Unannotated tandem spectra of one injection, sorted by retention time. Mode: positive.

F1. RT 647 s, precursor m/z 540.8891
Peak m/z      Height [%]
===========================
472.9126      13
472.8969      18
404.9229      16
404.9106      19
379.0270      20
361.0230      19
337.9292      13
336.9276      100
335.0294      8
327.2047      22
312.0422      8
289.9284      8
288.9244      14
281.2686      8
270.9782      9
270.9653      11
268.1041      12
267.1228      12
267.0987      17
243.2370      14
226.9521      81
200.9519      94

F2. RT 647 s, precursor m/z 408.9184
Peak m/z      Height [%]
===========================
392.7036      8
367.1950      10
359.9824      10
350.8572      8
345.0748      8
343.0134      9
341.0147      10
339.0386      11
313.0424      12
311.0381      8
310.8222      8
274.9469      18
272.9652      10
272.9410      26
247.1309      8
231.0051      8
228.9668      8
226.9524      21
225.0368      8
205.9671      14
196.1266      9
195.1226      100

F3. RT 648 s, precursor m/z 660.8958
Peak m/z      Height [%]
===========================
601.5424      11
524.0969      11
485.8454      12
465.2215      11
443.0468      12
430.9139      10
427.9607      10
361.0269      18
320.9316      13
305.9603      10
294.9314      14
288.9336      27
284.9558      12
281.9004      13
242.9203      15
226.9513      100
225.0527      20
218.9155      10
217.1150      14
216.9213      11
200.9545      16
198.9563      21

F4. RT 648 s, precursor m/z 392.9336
Peak m/z      Height [%]
===========================
364.1623      21
345.0708      22
327.0721      34
320.0632      16
296.9583      25
293.0240      18
281.1685      16
280.1683      17
257.0777      25
256.9953      17
256.9610      20
252.1228      19
250.1845      17
238.1181      17
230.1660      19
228.9576      18
227.2283      16
226.9510      26
200.9256      16
199.9547      17
198.9565      66
195.1205      100

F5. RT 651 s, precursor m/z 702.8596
Peak m/z      Height [%]
===========================
621.4767      10
588.8553      7
566.9316      9
566.9037      9
539.1386      7
498.9218      9
498.9002      14
431.9188      6
430.9084      41
362.9296      16
288.9193      18
280.9016      7
256.9731      9
246.9447      10
242.9240      12
227.9657      6
226.9883      7
226.9523      100
225.0533      14
216.9273      6
200.9541      19
198.9579      6

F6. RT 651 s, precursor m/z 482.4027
Peak m/z      Height [%]
===========================
465.3846      10
465.3795      8
417.9102      7
416.7718      9
389.3284      7
387.9928      15
381.8047      9
362.8656      14
356.9421      7
346.8815      9
340.1643      9
303.0502      7
288.9228      11
285.1793      7
283.1719      100
272.9733      8
270.1713      7
237.0681      7
230.9051      6
226.9498      37
225.0500      16
220.9359      12

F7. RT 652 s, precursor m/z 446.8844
Peak m/z      Height [%]
===========================
411.3370      20
341.2154      20
340.2773      18
318.9279      28
311.1519      28
310.9224      25
309.8487      21
295.9425      20
286.9243      18
275.1281      18
259.0855      18
259.0165      20
254.8794      18
247.8726      18
244.9279      19
242.9414      38
242.9282      38
226.9686      30
226.9509      100
225.0528      31
200.9499      28
198.9451      21

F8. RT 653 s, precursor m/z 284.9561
Peak m/z      Height [%]
===========================
269.2135      88
269.0603      44
268.0594      63
267.2705      84
265.0876      81
253.1472      69
250.8944      53
244.8979      94
242.9685      88
233.0945      88
228.1938      59
227.0345      78
226.9676      72
226.2371      41
225.0712      72
225.0575      63
218.9676      84
216.9224      63
215.1763      81
208.9525      66
202.9034      100
198.1405      75

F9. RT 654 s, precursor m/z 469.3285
Peak m/z      Height [%]
===========================
454.5068      9
422.9543      9
421.0201      10
410.2658      9
377.0043      10
363.7856      12
336.9252      9
329.1701      14
307.0017      10
283.1768      28
280.9093      9
276.9312      9
267.9341      9
266.9527      11
262.9206      16
245.1614      16
245.1174      100
226.9491      33
226.0506      9
203.1384      13
200.9541      45
195.1160      8

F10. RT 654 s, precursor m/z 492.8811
Peak m/z      Height [%]
===========================
444.9739      14
394.9958      19
374.9651      11
357.1483      16
356.9151      13
356.9028      11
331.9214      11
324.2340      11
312.0244      11
305.8865      14
288.9240      100
284.9828      11
275.0265      11
253.0181      11
227.9442      12
226.9519      35
225.0555      18
223.0617      12
220.9362      24
207.0692      11
200.9647      11
200.9532      15

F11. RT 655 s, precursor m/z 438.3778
Peak m/z      Height [%]
===========================
430.7820      6
419.2663      6
379.0251      10
343.0786      7
342.9902      10
341.9907      11
324.9365      10
322.8887      20
304.0210      6
300.8965      24
260.8893      10
254.9014      9
243.8737      6
241.1553      8
239.1501      100
237.8654      6
234.9093      6
232.9050      11
226.9506      26
210.8799      6
203.1210      6
196.1223      8

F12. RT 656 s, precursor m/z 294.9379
Peak m/z      Height [%]
===========================
293.1917      11
293.1314      10
293.1085      20
277.2702      14
277.1810      8
255.9485      13
241.1608      11
237.2142      10
232.8585      6
227.9835      8
227.0183      13
226.9860      8
226.9523      100
226.0898      11
226.0667      11
225.0533      25
213.1601      8
205.0980      6
203.1821      6
203.0708      10
200.0369      11
197.1377      10
